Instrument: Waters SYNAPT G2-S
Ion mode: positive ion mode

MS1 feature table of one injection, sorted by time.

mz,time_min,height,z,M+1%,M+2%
108.045,2.34,1.3e3,-,-,-
285.334,2.34,1.3e3,-,-,-
105.954,2.34,1.2e3,-,-,-
716.520,2.34,9.5e2,-,-,-
726.096,2.40,2.2e3,-,-,-
710.122,2.40,2.2e3,-,-,-
613.180,2.40,1.7e3,-,-,-
323.196,2.40,1.5e3,-,-,-
770.562,2.40,1.3e3,-,-,-
803.479,2.40,1.3e3,-,-,-
515.536,2.40,1.2e3,-,-,-
826.539,2.40,1.2e3,-,-,-
820.589,2.40,1.0e3,-,-,-
181.108,2.40,9.9e2,-,-,-
303.108,2.48,4.1e3,-,-,-
248.150,2.48,3.4e3,-,-,-
463.302,2.48,3.3e3,-,-,-
809.212,2.48,2.2e3,-,-,-
266.160,2.48,2.0e3,-,-,-
640.344,2.48,1.9e3,-,-,-
792.569,2.48,1.7e3,-,-,-
489.315,2.48,1.5e3,-,-,-
746.560,2.48,1.3e3,-,-,-
484.247,2.55,7.4e3,1,33,-
612.306,2.55,7.4e3,1,32,-
284.114,2.55,6.0e3,-,-,-
411.229,2.55,6.0e3,-,-,-
395.255,2.55,6.0e3,-,-,-
183.117,2.55,5.8e3,-,-,-
352.156,2.55,5.6e3,-,-,-
293.226,2.55,5.5e3,-,-,-
420.219,2.55,5.1e3,-,-,-
208.064,2.55,4.9e3,-,-,-
211.148,2.55,4.9e3,-,-,-
354.172,2.55,4.9e3,-,-,-
225.163,2.55,4.8e3,-,-,-
787.599,2.55,4.7e3,-,-,-
295.204,2.55,4.5e3,-,-,-
165.070,2.55,4.5e3,-,-,-
516.298,2.55,4.4e3,-,-,-
128.062,2.55,4.3e3,-,-,-
141.070,2.55,4.3e3,-,-,-
227.179,2.55,4.3e3,-,-,-
157.101,2.55,4.3e3,-,-,-
561.263,2.55,4.2e3,-,-,-
179.085,2.55,4.0e3,-,-,-
152.062,2.55,3.7e3,-,-,-
155.086,2.55,3.7e3,-,-,-
185.132,2.55,3.7e3,-,-,-
171.117,2.55,3.6e3,-,-,-
368.188,2.55,3.6e3,-,-,-
500.221,2.55,3.4e3,-,-,-
366.172,2.55,3.3e3,-,-,-
229.158,2.55,3.3e3,-,-,-
197.131,2.55,3.3e3,-,-,-
142.078,2.55,3.2e3,-,-,-
241.158,2.55,3.0e3,-,-,-
472.341,2.55,3.0e3,1,39,-
237.163,2.55,2.9e3,-,-,-
178.077,2.55,2.9e3,-,-,-
309.256,2.55,2.8e3,-,-,-
143.085,2.55,2.6e3,-,-,-
181.102,2.55,2.3e3,-,-,-
561.356,2.55,2.2e3,-,-,-
253.194,2.55,2.2e3,-,-,-
145.101,2.55,2.0e3,-,-,-
309.219,2.55,1.9e3,-,-,-
239.179,2.55,1.9e3,-,-,-
408.219,2.55,1.8e3,-,-,-
598.333,2.55,1.7e3,-,-,-
740.520,2.55,1.6e3,-,-,-
382.203,2.55,1.5e3,-,-,-
356.267,2.55,1.5e3,-,-,-
230.140,2.55,1.5e3,-,-,-
688.198,2.55,1.4e3,-,-,-
296.294,2.55,1.4e3,-,-,-
794.569,2.55,1.3e3,-,-,-
173.133,2.55,1.1e3,-,-,-
575.502,2.55,1.1e3,-,-,-
199.148,2.61,5.9e3,-,-,-
428.371,2.61,5.3e3,-,-,-
139.098,2.61,5.3e3,-,-,-
213.163,2.61,4.5e3,-,-,-
223.148,2.61,4.0e3,-,-,-
159.117,2.61,4.0e3,-,-,-
241.195,2.61,3.5e3,-,-,-
122.072,2.61,3.4e3,-,-,-
129.069,2.61,1.8e3,-,-,-
415.036,2.61,1.8e3,-,-,-
221.084,2.61,1.1e3,-,-,-
577.363,2.69,4.1e3,-,-,-
811.592,2.69,3.0e3,-,-,-
555.351,2.69,2.5e3,-,-,-
446.324,2.69,1.8e3,-,-,-
513.296,2.69,1.4e3,-,-,-
282.051,2.69,1.0e3,-,-,-
398.325,2.75,5.5e3,-,-,-
218.138,2.75,3.5e3,-,-,-
334.337,2.75,2.1e3,-,-,-
522.279,2.75,2.0e3,-,-,-
422.324,2.75,2.0e3,-,-,-
241.235,2.75,1.5e3,-,-,-
465.285,2.83,5.9e3,-,-,-
799.545,2.83,3.2e3,-,-,-
370.294,2.83,2.4e3,-,-,-
372.310,2.83,2.4e3,-,-,-
381.250,2.83,1.9e3,-,-,-
741.525,2.83,1.9e3,-,-,-
737.451,2.83,1.7e3,-,-,-
628.175,2.83,1.7e3,-,-,-
388.239,2.83,1.5e3,-,-,-
767.091,2.83,1.2e3,-,-,-
666.140,2.90,4.6e3,-,-,-
169.134,2.90,3.9e3,-,-,-
693.160,2.90,2.7e3,-,-,-
668.141,2.90,2.7e3,-,-,-
193.107,2.90,2.1e3,-,-,-
143.030,2.90,1.9e3,-,-,-
701.399,2.90,1.8e3,-,-,-
785.445,2.90,1.4e3,-,-,-
614.182,2.90,1.3e3,-,-,-
285.334,2.90,1.2e3,-,-,-
650.166,2.98,4.0e3,1,37,55
751.228,2.98,2.4e3,1,55,-
159.008,2.98,2.0e3,-,-,-
344.280,2.98,1.9e3,-,-,-
677.183,2.98,1.7e3,-,-,-
181.170,2.98,1.3e3,-,-,-
319.115,2.98,1.2e3,-,-,-
367.155,2.98,1.2e3,-,-,-
261.131,2.98,9.3e2,-,-,-
314.142,2.98,8.7e2,-,-,-
289.033,3.04,5.2e3,-,-,-
450.266,3.04,4.1e3,1,29,-
263.096,3.04,2.1e3,-,-,-
308.185,3.04,1.5e3,-,-,-
452.282,3.04,1.5e3,-,-,-
342.264,3.04,1.5e3,-,-,-
778.214,3.10,7.2e3,-,-,-
550.627,3.10,3.0e3,-,-,-
552.401,3.10,2.6e3,-,-,-
822.522,3.10,2.2e3,-,-,-
750.561,3.10,1.7e3,-,-,-
780.216,3.10,1.7e3,-,-,-
693.151,3.10,1.3e3,-,-,-
155.086,3.10,8.8e2,-,-,-
213.934,3.18,2.2e3,-,-,-
168.102,3.18,2.1e3,-,-,-
240.944,3.18,1.5e3,-,-,-
343.295,3.18,1.0e3,-,-,-
608.299,3.24,7.0e3,-,-,-
332.243,3.24,6.1e3,-,-,-
550.328,3.24,5.9e3,1,39,-
526.327,3.24,5.6e3,-,-,-
591.323,3.24,3.9e3,1,36,-
550.383,3.24,2.5e3,-,-,-
538.385,3.24,2.3e3,-,-,-
253.118,3.24,2.2e3,-,-,-
363.215,3.24,2.0e3,-,-,-
762.227,3.24,2.0e3,-,-,-
537.164,3.24,1.8e3,-,-,-
480.340,3.24,1.1e3,-,-,-
504.342,3.33,7.4e3,1,27,-
580.278,3.33,6.2e3,-,-,-
191.023,3.33,3.8e3,-,-,-
131.002,3.33,3.4e3,-,-,-
485.260,3.33,3.1e3,-,-,-
810.585,3.33,1.2e3,-,-,-
335.124,3.33,9.8e2,-,-,-
273.167,3.33,8.9e2,-,-,-
294.206,3.33,8.1e2,-,-,-
564.328,3.39,5.7e3,-,-,-
125.000,3.39,3.1e3,-,-,-
515.312,3.39,3.1e3,-,-,-
540.253,3.39,2.3e3,-,-,-
105.111,3.39,2.0e3,-,-,-
258.110,3.39,1.6e3,-,-,-
239.104,3.39,1.1e3,-,-,-
161.133,3.39,8.7e2,-,-,-
590.193,3.47,5.9e3,1,32,-
574.219,3.47,5.3e3,-,-,-
335.235,3.47,3.8e3,-,-,-
205.064,3.47,3.8e3,-,-,-
599.436,3.47,3.4e3,-,-,-
514.283,3.47,3.3e3,-,-,-
508.372,3.47,3.1e3,-,-,-
508.338,3.47,2.9e3,-,-,-
465.263,3.47,2.7e3,-,-,-
341.017,3.47,2.5e3,-,-,-
536.263,3.47,2.4e3,-,-,-
356.070,3.47,2.0e3,-,-,-
594.307,3.47,2.0e3,-,-,-
353.247,3.47,1.8e3,-,-,-
608.222,3.47,1.6e3,-,-,-
139.051,3.47,1.2e3,-,-,-
346.310,3.47,1.1e3,-,-,-
266.999,3.47,7.9e2,-,-,-
179.086,3.47,7.6e2,-,-,-
592.251,3.53,2.2e3,-,-,-
209.169,3.53,1.4e3,-,-,-
